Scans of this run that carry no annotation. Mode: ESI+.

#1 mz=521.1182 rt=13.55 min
73.0464   24 | 91.0570   15 | 149.0446   36 | 151.0421   7 | 167.0553   18 | 223.0637   53 | 225.0429   84 | 227.0219   20 | 281.0521   55 | 282.0511   8 |
283.0527   9 | 299.0620   100 | 300.0631   11 | 301.0590   28 | 308.1073   5 | 337.7382   6 | 344.9745   10 | 346.9724   11

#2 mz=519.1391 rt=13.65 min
73.0463   36 | 91.0568   26 | 149.0444   69 | 167.0550   29 | 221.0843   10 | 223.0633   4 | 225.0429   9 | 227.0230   4 | 239.0945   6 | 266.9988   4 |
281.0512   49 | 283.0305   10 | 299.0615   100 | 326.9644   4 | 344.9756   32 | 359.0278   6

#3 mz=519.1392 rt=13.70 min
73.0463   40 | 91.0568   27 | 149.0443   66 | 167.0549   32 | 221.0842   11 | 223.0635   5 | 225.0423   11 | 239.0950   9 | 266.9981   3 | 281.0511   56 |
283.0305   10 | 299.0615   100 | 326.9656   4 | 341.0184   3 | 344.9758   33 | 359.0282   7

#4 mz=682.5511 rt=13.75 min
100.1116   44 | 101.1150   7 | 219.1738   4 | 248.1644   8 | 249.1673   4 | 265.1904   9 | 266.1937   5 | 304.2268   21 | 305.2302   17 | 321.2529   59 |
322.2562   53 | 360.2905   3 | 361.2916   4 | 377.3155   20 | 378.3190   25 | 413.2429   9 | 414.2462   11 | 469.3051   29 | 470.3082   52 | 508.3623   3 |
525.3674   31 | 526.3707   100 | 581.4300   5 | 582.4332   24

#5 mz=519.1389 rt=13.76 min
73.0467   43 | 91.0573   25 | 149.0449   68 | 167.0555   32 | 221.0847   11 | 223.0640   5 | 225.0433   12 | 239.0953   9 | 281.0515   53 | 283.0309   10 |
299.0618   100 | 326.9665   4 | 341.0190   3 | 344.9760   33 | 359.0282   8

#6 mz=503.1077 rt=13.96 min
73.0469   46 | 91.0575   32 | 114.0731   5 | 142.1621   4 | 149.0455   88 | 167.0561   37 | 221.0856   14 | 239.0965   8 | 281.0537   52 | 283.0329   7 |
299.0636   100 | 326.9674   9 | 344.9786   36 | 359.0328   5

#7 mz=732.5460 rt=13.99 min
87.0452   12 | 89.0607   100 | 133.0876   43 | 177.1141   6 | 287.8272   4

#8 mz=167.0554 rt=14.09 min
56.9649   19 | 84.9598   100 | 102.9705   18 | 120.9812   4

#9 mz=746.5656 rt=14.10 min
87.0451   13 | 89.0607   100 | 133.0878   45 | 177.1149   5

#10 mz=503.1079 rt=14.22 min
73.0464   41 | 89.0592   10 | 91.0569   27 | 114.0730   3 | 149.0444   79 | 167.0551   35 | 221.0842   11 | 239.0950   12 | 266.9989   3 | 281.0517   56 |
283.0309   9 | 299.0618   100 | 324.9877   3 | 326.9661   6 | 341.0192   3 | 344.9760   35 | 359.0291   5

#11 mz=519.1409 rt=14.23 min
73.0467   40 | 91.0573   25 | 114.0733   3 | 149.0448   72 | 167.0555   29 | 221.0847   11 | 223.0639   4 | 225.0432   11 | 227.0225   3 | 239.0952   9 |
281.0516   56 | 283.0307   11 | 299.0618   100 | 326.9661   5 | 341.0177   4 | 344.9761   33 | 359.0280   8

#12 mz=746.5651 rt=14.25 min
87.0451   13 | 89.0607   100 | 133.0878   43 | 177.1149   5

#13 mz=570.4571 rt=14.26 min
87.0442   4 | 89.0598   100 | 90.0632   16 | 133.0863   46 | 134.0899   12 | 177.1130   5

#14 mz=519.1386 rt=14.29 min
73.0467   38 | 91.0573   25 | 114.0734   4 | 149.0450   69 | 167.0556   30 | 221.0849   10 | 223.0642   5 | 225.0434   11 | 227.0223   3 | 239.0954   9 |
281.0520   57 | 283.0311   12 | 299.0622   100 | 326.9666   6 | 341.0186   4 | 344.9764   34 | 359.0286   8

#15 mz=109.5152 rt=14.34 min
54.9373   15 | 65.9921   15 | 67.0539   8 | 70.9415   6 | 71.9399   100 | 74.9973   83 | 84.0026   21 | 88.9521   4 | 89.9505   21 | 98.0134   8 |
107.9611   3

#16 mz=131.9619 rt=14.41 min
57.9346   9 | 58.0649   4 | 78.9987   4 | 84.9453   3 | 86.0597   3 | 88.0039   73 | 97.0092   26 | 97.9532   5 | 98.9610   11 | 115.9638   100 |
116.9713   8

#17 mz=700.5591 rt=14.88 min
87.0451   17 | 89.0607   100 | 133.0877   53 | 162.0554   5 | 402.9990   6

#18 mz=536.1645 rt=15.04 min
73.0466   23 | 91.0571   14 | 149.0446   55 | 167.0552   22 | 221.0844   9 | 223.0633   7 | 225.0430   7 | 239.0951   9 | 281.0512   51 | 283.0299   4 |
299.0615   100 | 341.0166   4 | 344.9756   26 | 359.0281   9 | 415.0358   8

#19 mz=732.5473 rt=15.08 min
87.0451   15 | 89.0607   100 | 95.0861   4 | 133.0878   47 | 419.7332   5 | 543.8774   4

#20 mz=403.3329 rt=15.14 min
105.0338   14 | 147.0920   6 | 148.0763   100 | 165.1026   7 | 281.2969   10 | 282.2814   7

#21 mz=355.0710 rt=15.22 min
72.0439   6 | 73.0464   100 | 74.0459   18 | 74.0500   10 | 75.0259   3 | 79.0206   4 | 91.0570   62 | 92.0566   9 | 114.0729   9 | 268.9779   6 |
269.9784   13 | 285.0108   7 | 286.0102   24

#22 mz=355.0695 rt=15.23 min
62.9893   4 | 72.0441   4 | 73.0465   87 | 74.0460   19 | 74.0501   9 | 75.0259   5 | 79.0209   6 | 91.0570   100 | 92.0566   15 | 114.0730   21 |
268.9786   7 | 269.9782   16 | 285.0096   13 | 286.0102   24 | 304.0222   3

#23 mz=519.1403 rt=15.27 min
73.0464   43 | 79.9906   6 | 84.9930   7 | 91.0570   27 | 109.8619   5 | 139.1240   5 | 149.0446   68 | 167.0550   30 | 221.0840   9 | 223.0621   8 |
225.0421   11 | 239.0954   6 | 254.2479   13 | 281.0516   61 | 283.0297   7 | 299.0616   100 | 299.0993   7 | 326.9666   7 | 341.0125   7 | 344.9754   29 |
359.0295   7 | 360.3128   7 | 406.4265   6

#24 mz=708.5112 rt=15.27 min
383.1460   6 | 439.2108   31 | 495.2737   100 | 551.3375   36 | 607.4009   6 | 708.5054   18

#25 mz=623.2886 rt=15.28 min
435.2138   6 | 462.2016   12 | 463.2098   6 | 475.2143   8 | 517.2165   4 | 522.2257   4 | 535.2601   10 | 563.2654   100 | 564.2596   5 | 595.2744   6 |
623.2862   42

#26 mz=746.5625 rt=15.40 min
87.0451   13 | 89.0608   100 | 131.0715   3 | 133.0879   39 | 177.1145   5

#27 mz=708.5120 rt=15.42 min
383.1470   7 | 439.2102   27 | 495.2727   100 | 551.3360   33 | 607.4009   6 | 708.5032   14

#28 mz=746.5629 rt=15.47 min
87.0451   14 | 89.0607   100 | 133.0877   44 | 177.1144   4

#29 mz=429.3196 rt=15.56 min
69.0695   10 | 73.0467   13 | 81.0696   12 | 83.0853   14 | 91.0567   11 | 95.0851   6 | 97.1009   7 | 109.1009   7 | 114.0907   6 | 121.1003   8 |
123.1162   7 | 149.0440   12 | 165.0903   7 | 303.3048   7 | 321.3143   10 | 338.3405   9 | 342.9893   7 | 357.8364   6 | 359.0277   8 | 422.8922   6 |
429.3186   100

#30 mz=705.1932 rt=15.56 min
91.0584   37 | 114.0746   7 | 149.0463   8 | 155.0687   5 | 167.0572   12 | 223.0670   60 | 224.0682   36 | 225.0463   52 | 226.0468   16 | 227.0261   17 |
263.9546   7 | 268.9816   12 | 269.9822   12 | 281.0547   7 | 285.0145   43 | 286.0149   33 | 299.0666   100 | 300.0670   74 | 304.0248   6 | 355.0752   56 |
356.0757   62 | 359.0331   54 | 360.0341   53 | 430.0952   9 | 480.5672   6

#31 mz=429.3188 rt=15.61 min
73.0465   6 | 73.9762   5 | 165.0909   13 | 282.3529   5 | 429.3187   100

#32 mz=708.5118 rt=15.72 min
383.1465   6 | 439.2104   29 | 495.2739   100 | 551.3375   32 | 607.3990   6 | 708.5048   11

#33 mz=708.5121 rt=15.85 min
383.1468   6 | 439.2106   25 | 495.2734   100 | 551.3372   35 | 607.4016   5 | 708.5034   11

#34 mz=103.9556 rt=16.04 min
58.0649   22 | 59.0729   9 | 60.0805   100 | 62.9287   37

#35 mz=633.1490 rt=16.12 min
91.0568   51 | 93.0536   19 | 114.0729   11 | 149.0446   11 | 223.0632   17 | 224.0638   17 | 225.0416   10 | 225.0614   22 | 226.0420   9 | 226.0628   13 |
227.0401   19 | 228.0403   12 | 270.9756   17 | 271.9766   12 | 283.0482   11 | 284.0484   11 | 285.0096   18 | 286.0097   26 | 287.0074   51 | 288.0077   42 |
289.0056   21 | 290.0049   9 | 300.0616   15 | 301.0591   26 | 302.0598   27 | 303.0565   15 | 356.0703   14 | 357.0671   34 | 358.0674   50 | 359.0652   28 |
360.0657   22 | 361.0259   16 | 362.0253   19 | 363.0250   9 | 364.0229   10 | 633.1495   100

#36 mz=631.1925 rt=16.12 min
91.0571   94 | 93.0539   15 | 149.0445   31 | 167.0552   12 | 223.0635   59 | 224.0640   45 | 225.0423   41 | 225.0621   31 | 226.0430   31 | 227.0406   28 |
268.9783   23 | 269.9781   27 | 270.9763   29 | 271.9761   16 | 281.0512   19 | 282.0513   25 | 283.0488   24 | 284.0491   13 | 285.0096   78 | 286.0099   90 |
287.0071   100 | 288.0077   56 | 299.0615   42 | 300.0622   56 | 301.0592   54 | 302.0597   36 | 343.0145   17 | 344.0144   15 | 355.0686   36 | 356.0693   75 |
357.0670   81 | 358.0670   89 | 359.0271   16 | 360.0274   28 | 361.0252   37 | 362.0257   39

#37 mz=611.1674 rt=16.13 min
75.0259   6 | 91.0570   86 | 114.0735   8 | 149.0444   26 | 167.0552   12 | 209.0119   8 | 223.0636   52 | 225.0429   66 | 227.0226   47 | 233.0453   6 |
268.9784   45 | 281.0507   12 | 285.0096   100 | 299.0616   37 | 303.0220   9 | 341.0190   9 | 355.0693   57 | 359.0293   22 | 431.8899   6 | 444.3241   6

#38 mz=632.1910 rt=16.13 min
91.0569   79 | 93.0538   15 | 114.0731   13 | 149.0447   24 | 151.0410   10 | 223.0636   30 | 224.0642   23 | 225.0420   21 | 225.0619   39 | 226.0438   11 |
227.0400   33 | 229.0199   13 | 270.9766   26 | 271.9782   10 | 281.0518   10 | 283.0493   31 | 285.0096   41 | 286.0101   36 | 287.0075   100 | 288.0081   31 |
289.0056   30 | 299.0624   20 | 300.0632   24 | 301.0595   52 | 302.0604   23 | 303.0583   15 | 305.0178   10 | 343.0155   13 | 355.0686   11 | 356.0701   28 |
357.0677   77 | 358.0681   37 | 359.0654   51 | 361.0263   36 | 362.0263   16 | 363.0248   20

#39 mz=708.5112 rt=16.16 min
89.0613   8 | 133.0878   5 | 383.1442   4 | 384.1488   4 | 439.2130   15 | 440.2162   27 | 495.2770   50 | 496.1928   5 | 496.2798   100 | 551.3390   14 |
552.3431   42 | 608.4045   8

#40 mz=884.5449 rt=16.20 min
473.1967   25 | 474.2045   18 | 475.2146   6 | 500.2227   5 | 506.2288   9 | 517.2228   13 | 530.2310   5 | 533.2177   45 | 534.2253   6 | 545.2176   100 |
546.2252   7 | 547.2336   57 | 563.2248   3 | 573.2115   5 | 574.2200   8 | 591.2221   3 | 605.2385   52 | 606.2457   33

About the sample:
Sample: run type: blank; method: Orbitrap ID-X, LC-MS/MS
Data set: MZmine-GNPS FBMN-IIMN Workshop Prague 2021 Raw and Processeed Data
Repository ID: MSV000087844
